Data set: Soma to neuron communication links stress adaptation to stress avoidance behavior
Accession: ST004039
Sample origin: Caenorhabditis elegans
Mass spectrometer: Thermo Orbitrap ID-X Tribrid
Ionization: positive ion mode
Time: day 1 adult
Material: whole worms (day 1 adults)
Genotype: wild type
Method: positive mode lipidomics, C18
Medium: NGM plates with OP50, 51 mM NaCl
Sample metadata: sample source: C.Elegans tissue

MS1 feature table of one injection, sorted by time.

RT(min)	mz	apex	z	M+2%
12.84	334.2224	2.0e5	-	-
12.86	868.6532	6.3e5	1	16
12.86	832.5821	5.5e5	1	-
12.86	724.5272	3.6e5	1	-
12.86	833.6026	1.9e5	-	-
12.89	1460.0689	9.8e5	1	48
12.92	646.5980	1.9e6	1	11
12.92	497.5292	1.8e6	1	7
12.92	629.5715	9.4e5	1	9
12.92	461.5080	8.6e5	1	-
12.92	651.5534	7.4e5	1	7
12.92	770.6054	6.6e5	1	12
12.92	674.6294	5.9e5	1	-
12.92	752.5198	5.1e5	1	-
12.92	1422.0531	4.0e5	1	35
12.92	392.2278	3.0e5	-	-
12.92	336.2016	2.8e5	-	-
12.92	332.2067	2.6e5	-	-
12.92	448.2903	2.3e5	1	-
12.92	672.6140	2.3e5	1	-
12.92	1359.1027	2.1e5	1	-
12.92	436.2540	2.1e5	-	-
12.94	632.5249	5.1e5	1	-
12.94	436.3420	5.1e5	1	-
12.94	346.2223	3.5e5	1	-
12.94	406.2435	3.1e5	1	-
12.94	420.2591	2.9e5	1	-
12.94	376.2329	2.9e5	-	-
12.94	364.2329	2.8e5	-	-
12.94	850.6434	2.7e5	1	-
12.94	404.2642	2.7e5	1	-
12.94	390.2486	2.6e5	1	-
12.94	380.2278	2.6e5	-	-
12.94	1034.7971	2.6e5	1	-
12.94	408.2591	2.4e5	-	-
12.94	814.5724	2.3e5	1	-
12.94	288.2532	2.3e5	-	-
12.94	320.2066	1.9e5	-	-
12.97	754.5380	1.5e6	1	13
12.97	782.6050	6.6e5	1	-
12.97	774.6817	3.3e5	1	-
12.97	302.1961	2.1e5	-	-
12.99	738.5431	5.9e5	1	-
12.99	762.5441	4.7e5	1	-
12.99	803.5917	3.2e5	1	-
13.02	856.6530	2.4e6	1	15
13.02	734.5691	2.3e6	1	12
13.02	885.7050	2.3e5	1	-
13.04	818.6377	6.3e5	1	13
13.04	538.5194	2.3e5	1	-
13.04	726.5051	1.9e5	-	-
13.07	782.5665	1.1e6	1	-
13.07	1464.0994	6.4e5	1	47
13.07	798.6388	5.0e5	1	-
13.09	682.5402	1.9e6	1	12
13.12	1490.1154	1.8e6	1	43
13.12	1434.0538	2.8e5	1	31
13.14	786.5524	1.3e6	1	10
13.14	786.6382	8.1e5	1	16
13.14	1460.0677	4.8e5	1	39
13.14	786.5381	3.7e5	1	-
13.17	787.5555	7.2e5	1	-
13.17	605.5499	3.9e5	1	-
13.17	797.5903	3.5e5	2	-
13.17	777.5651	3.1e5	1	-
13.17	887.7189	2.3e5	1	-
13.20	794.5898	2.3e6	1	15
13.20	786.6613	5.8e5	1	22
13.20	786.5247	2.0e5	1	-
13.20	467.4821	1.9e5	-	-
13.20	449.4716	1.9e5	-	-
13.20	1190.3879	1.9e5	-	-
13.22	718.5379	1.1e6	1	-
13.22	873.7059	2.8e5	1	-
13.25	769.5581	1.9e5	-	-
13.27	644.5246	2.8e5	1	-
13.27	903.7147	2.2e5	1	-
13.27	1190.8889	1.9e5	2	-
13.32	1472.0679	3.8e5	1	54
13.35	752.5203	3.0e5	1	-
13.37	692.5224	1.4e6	1	11
13.37	726.5431	1.1e6	1	10
13.37	820.6216	2.9e5	1	-
13.37	782.6043	2.6e5	1	-
13.37	1478.1154	2.5e5	1	41
13.40	793.6424	1.7e6	1	14
13.42	594.5092	2.3e5	1	-
13.45	748.5852	1.4e6	1	13
13.45	816.5874	7.5e5	1	18
13.45	413.2661	3.9e5	-	-
13.45	406.2434	3.7e5	1	-
13.45	360.2381	2.0e5	-	-
13.45	688.5270	2.0e5	1	-
13.45	858.5975	1.9e5	1	-
13.47	764.5588	1.3e6	1	13
13.47	852.6585	4.6e5	1	17
13.47	788.5807	3.4e5	1	-
13.47	420.2592	3.3e5	1	-
13.47	390.2486	3.2e5	-	-
13.47	805.6064	2.7e5	1	-
13.47	334.2224	2.3e5	-	-
13.47	418.2435	2.2e5	-	-
13.47	788.6341	2.1e5	-	-
13.47	1034.7974	2.0e5	1	-
13.47	833.6381	2.0e5	-	-
13.47	802.5351	2.0e5	1	-
13.47	344.2067	1.9e5	-	-
13.50	632.5249	6.2e5	1	-
13.50	362.2173	6.0e5	1	-
13.50	376.2329	3.1e5	-	-
13.50	448.2903	2.5e5	1	-
13.50	302.1961	2.4e5	-	-
13.50	332.2068	2.2e5	-	-
13.50	348.2016	2.0e5	-	-
13.52	832.5823	4.4e5	1	-
13.52	806.5670	4.3e5	1	-
13.52	868.6533	4.0e5	1	-
13.52	842.6377	3.8e5	1	-
13.52	408.2591	3.0e5	-	-
13.52	404.2642	2.9e5	1	-
13.52	380.2278	2.6e5	-	-
13.52	392.2643	2.1e5	-	-
13.52	388.2694	2.0e5	-	-
13.52	432.2954	1.9e5	-	-
13.55	436.3420	6.8e5	1	-
13.55	738.5432	5.8e5	1	-
13.55	346.2223	3.7e5	1	-
13.55	364.2330	3.6e5	-	-
13.55	350.2173	2.9e5	-	-
13.55	700.5274	2.4e5	1	-
13.55	306.1911	2.3e5	-	-
13.55	320.2067	1.9e5	-	-
13.55	374.2173	1.9e5	-	-
13.57	778.5352	2.3e5	1	-
13.57	436.2540	1.9e5	-	-
13.60	746.5695	1.4e6	1	-
13.60	818.6382	3.7e5	1	-
13.60	870.5981	3.2e5	1	-
13.60	906.6692	3.2e5	1	-
13.63	794.5681	1.0e6	1	14
13.63	830.6375	7.3e5	1	13
13.63	859.6890	2.3e5	1	-
13.63	570.5456	2.2e5	-	-
13.63	682.5401	2.2e5	1	-
13.65	658.5404	1.8e6	1	10
13.65	834.5979	1.6e6	1	-
13.65	870.6687	1.3e6	1	14
13.65	821.6028	3.8e5	-	-
13.65	790.5356	3.2e5	1	-
13.65	817.6429	2.8e5	-	-
13.65	873.7048	2.5e5	1	-
13.65	786.6480	2.1e5	-	-
13.65	686.5713	2.1e5	1	-
13.65	786.6384	2.0e5	-	-
13.68	808.6205	9.8e5	1	13
13.68	672.5564	5.3e5	1	-
13.68	778.5955	4.9e5	1	-
13.68	649.4801	4.6e5	1	-
13.68	568.5301	1.9e5	-	-
13.70	764.5586	8.7e5	1	-
13.70	670.5404	2.5e5	1	-
13.70	768.5892	2.2e5	1	-
13.73	846.5975	2.1e6	1	-
13.73	550.6284	5.1e5	1	10
13.73	824.6567	3.6e5	-	-
13.73	911.7209	2.0e5	1	-
13.75	882.6689	2.3e6	1	16
13.75	728.5588	1.3e6	1	14
13.75	776.5585	4.5e5	1	-
13.75	702.5428	3.0e5	1	-
13.78	620.5248	4.1e5	1	-
13.78	824.5748	2.7e5	-	-
13.80	770.6054	1.2e6	1	14
13.80	692.5222	7.3e5	1	9
13.80	772.5250	6.0e5	1	-
13.80	837.6467	1.9e5	-	-
13.85	1468.0735	8.7e5	1	45
13.88	1494.0883	5.2e5	1	39
13.88	806.6373	3.9e5	1	-
13.88	1474.0838	2.8e5	1	37
13.93	744.5094	2.0e5	-	-
13.95	1462.0841	1.9e6	1	46
13.95	1488.0996	1.9e6	1	46
13.95	1492.1312	1.4e6	1	40
13.95	1436.0681	5.8e5	1	35
13.95	774.6368	5.1e5	-	-
13.95	766.5356	5.0e5	1	-
13.95	774.5532	4.2e5	1	-
13.95	763.5956	2.0e5	1	-
13.98	832.6534	2.2e6	1	15
13.98	796.5821	1.4e6	1	-
13.98	794.6052	8.8e5	1	11
13.98	729.4247	3.7e5	1	21
13.98	740.5202	2.7e5	-	-
13.98	836.6161	2.6e5	1	-
13.98	672.5771	2.0e5	1	-
13.98	632.5246	2.0e5	1	-
14.01	702.5429	2.7e5	-	-
14.03	483.4771	6.8e5	1	-
14.03	405.4454	2.4e5	-	-
14.03	465.4665	2.3e5	-	-
14.06	786.5622	4.4e5	1	-
14.08	808.5821	2.6e6	1	-
14.08	844.6533	2.4e6	1	17
14.08	873.7053	2.3e5	1	-
14.11	786.6383	4.9e5	-	-
14.11	786.5375	2.6e5	-	-
14.11	820.5839	2.4e5	-	-
14.11	824.5578	1.9e5	-	-
14.16	1437.0461	1.2e6	1	-
14.16	714.5438	5.7e5	-	-
14.16	1471.0920	2.0e5	-	-
14.18	758.6055	2.0e6	1	13
14.18	706.5361	1.9e6	1	-
14.18	810.6004	1.8e6	1	-
14.18	722.5274	1.4e6	1	20
14.18	770.6058	1.1e6	1	-
14.18	680.4491	1.0e6	1	-
14.18	740.5594	1.0e6	-	-
14.18	663.4238	9.5e5	-	-
14.18	608.5252	9.5e5	1	-
14.18	758.5693	8.4e5	-	-
14.18	1388.9889	6.4e5	-	-
14.18	1406.9990	5.5e5	1	-
14.18	794.5670	5.2e5	-	-
14.18	339.2892	4.8e5	-	-
14.18	608.3917	4.1e5	-	-
14.18	1380.9843	3.7e5	-	-
14.18	694.4951	3.3e5	-	-
14.18	730.5384	3.3e5	-	-
14.18	850.6311	2.8e5	-	-
14.18	646.5404	2.3e5	-	-
14.18	779.6498	2.3e5	-	-
14.18	1456.0078	2.1e5	-	-
14.21	1398.9894	2.4e6	1	56
14.21	734.5268	2.3e6	1	-
14.21	1325.8989	2.2e6	1	37
14.21	1368.9412	2.1e6	1	-
14.21	720.5111	1.5e6	-	-
14.21	1347.8819	1.4e6	1	66
14.21	794.5863	1.3e6	1	-
14.21	772.5849	1.2e6	1	-
14.21	681.4445	8.2e5	-	-
14.21	607.3799	6.5e5	-	-
14.21	806.6059	6.0e5	-	-
14.21	1475.0618	5.8e5	1	-
14.21	778.5899	3.9e5	-	-
14.21	1320.9872	3.7e5	-	-
14.21	642.6023	3.5e5	-	-
14.21	793.5642	3.5e5	-	-
14.21	1488.0651	3.3e5	-	-
14.21	551.3242	2.6e5	-	-
14.23	684.5559	2.6e6	1	-
14.23	1463.0618	1.5e6	1	42
14.23	1438.0838	1.4e6	1	50
14.23	862.6315	1.1e6	1	-
14.23	774.5407	3.1e5	-	-
14.23	1470.0929	1.9e5	-	-
14.26	656.5823	8.3e5	1	-
14.26	808.6210	6.0e5	1	-
14.29	748.5847	1.3e6	1	14
14.29	797.6138	6.6e5	-	-
14.31	1321.0441	1.9e6	1	43
14.31	1304.0175	9.6e5	1	39
14.31	644.6186	7.2e5	1	-
14.31	1349.0755	6.2e5	1	41
14.31	1325.9999	5.5e5	1	40
14.31	461.5081	5.3e5	1	-
14.31	627.5923	4.9e5	1	-
14.31	672.6504	1.9e5	-	-
14.34	719.5413	2.6e6	-	-
14.34	497.5291	1.2e6	1	-
14.34	771.6362	4.6e5	1	-
14.34	1494.1689	2.5e5	-	-
14.36	433.4766	2.4e6	1	-
14.36	1441.1805	2.3e6	1	48
14.36	1282.1358	2.3e6	1	51
14.36	632.5249	2.0e6	1	12
14.36	1415.1646	1.8e6	1	31
14.36	760.5850	1.5e6	1	-
14.36	742.6918	1.5e6	1	15
14.36	1304.1174	1.4e6	1	40
14.36	714.6604	6.9e5	1	-
14.36	451.4871	5.8e5	1	-
14.36	1359.1016	4.7e5	1	-
14.36	832.6537	4.7e5	1	-
14.36	1463.1602	4.6e5	1	50
14.36	698.6289	3.1e5	-	-
14.36	1411.1320	3.0e5	1	-
14.36	1385.1181	2.8e5	1	-
14.36	1492.1324	2.3e5	-	-
14.36	1438.1477	2.1e5	-	-
14.36	623.5611	2.0e5	-	-
14.39	620.5249	7.7e5	1	-
14.39	1327.1936	6.9e5	1	-
14.39	700.6451	6.0e5	1	-
14.39	1477.1802	5.3e5	1	76
14.39	1453.1796	3.2e5	1	48
14.39	679.5272	2.7e5	-	-
14.39	1423.1319	2.5e5	1	-
14.39	776.5813	2.1e5	-	-
14.41	1299.1061	6.5e5	1	-
14.41	1304.0608	4.0e5	1	-
14.41	641.5149	3.7e5	1	-
14.44	796.6211	2.5e6	1	16
14.44	686.5719	2.3e6	1	12
14.44	663.4957	1.7e6	1	14
14.44	658.5105	2.3e5	-	-
14.44	679.4694	2.3e5	-	-
14.46	772.5854	1.6e6	1	-
14.46	834.5978	5.2e5	1	-
14.46	688.5278	3.1e5	1	-
14.46	420.2592	2.8e5	1	-
14.46	404.2642	2.7e5	1	-
14.46	699.5677	2.6e5	1	-
14.46	408.2591	2.4e5	-	-
14.46	478.3890	2.2e5	-	-
14.46	448.2904	2.2e5	-	-
14.46	392.2644	1.9e5	-	-
14.49	870.6689	5.8e5	1	-
14.49	859.6716	4.6e5	1	-
14.49	346.2224	3.3e5	-	-
14.49	364.2330	3.0e5	-	-
14.49	1470.0889	2.6e5	1	-
14.49	830.6398	1.9e5	-	-
14.51	714.5431	2.4e6	1	12
14.51	850.6313	1.7e6	1	13
14.51	740.5586	4.8e5	1	12
14.51	756.5535	4.7e5	1	-
14.51	334.2223	2.0e5	-	-
14.54	1488.0993	1.5e6	1	47
14.54	794.6053	8.4e5	1	-
14.54	766.5357	6.5e5	1	-
14.54	406.2434	3.1e5	1	-
14.54	1458.0897	3.0e5	1	67
14.54	288.2532	2.8e5	-	-
14.54	831.6599	2.2e5	-	-
14.56	728.5591	1.3e6	1	11
14.56	436.3420	8.2e5	1	-
14.56	378.2122	6.8e5	1	-
14.56	1450.0844	5.9e5	1	44
14.56	334.1860	5.2e5	-	-
14.56	764.5567	4.1e5	1	-
14.56	608.5248	3.1e5	1	-
14.56	849.6015	2.7e5	1	-
14.56	436.2540	2.4e5	-	-
14.56	283.1540	2.0e5	-	-
14.56	320.2067	2.0e5	-	-
14.56	464.2852	1.9e5	-	-
14.59	1476.0997	1.4e6	1	46
14.59	413.2661	3.9e5	1	-
14.59	1438.0850	3.6e5	1	50
14.59	790.6386	3.5e5	1	-
14.59	676.5276	3.2e5	1	-
14.59	829.6398	2.7e5	-	-
14.59	380.2278	2.7e5	-	-
14.62	634.5404	1.9e6	1	10
14.62	826.6315	1.5e6	1	17
14.62	788.5800	1.1e6	1	12
14.62	805.6062	1.1e6	1	17
14.62	754.5351	6.5e5	1	-
14.62	339.2892	5.0e5	-	-
14.62	538.3134	4.9e5	1	-
14.62	833.6366	4.5e5	1	-
14.62	520.3026	2.5e5	-	-
14.62	639.4960	2.3e5	-	-
14.62	810.5618	2.2e5	-	-
14.62	778.6148	2.0e5	-	-
14.62	819.6578	2.0e5	-	-
14.62	316.1754	1.9e5	-	-
14.64	1464.1005	1.7e6	1	46
14.64	808.6229	7.3e5	1	14
14.64	746.6054	6.6e5	1	12
14.64	820.6540	3.5e5	1	-
14.64	1494.1490	2.6e5	1	-
14.67	646.5403	1.5e6	1	12
14.67	824.6166	7.8e5	1	-
14.69	530.4777	1.1e6	1	-
14.69	1484.1056	4.3e5	1	-
14.69	696.6490	2.6e5	1	-
14.69	917.7314	2.5e5	1	-
14.72	800.6788	6.1e5	-	-
14.72	596.5247	5.9e5	1	-
14.72	801.6582	5.8e5	-	-
14.72	1496.1042	2.9e5	1	-
14.72	1212.4153	2.5e5	2	-
14.74	801.5699	6.3e5	-	-
14.74	811.6058	5.2e5	2	-
14.74	838.5715	1.9e5	-	-
14.77	782.5693	8.8e5	1	-
14.77	684.5559	7.6e5	1	13
14.77	887.7212	4.4e5	1	22
14.77	800.5521	3.5e5	1	-
14.77	800.6925	3.1e5	-	-
14.77	901.7350	3.1e5	1	-
14.77	552.5349	2.5e5	1	-
14.79	1211.4098	3.3e5	2	-
14.79	797.5873	2.5e5	-	-
14.79	800.5247	1.9e5	-	-
14.82	832.6537	4.3e5	1	-
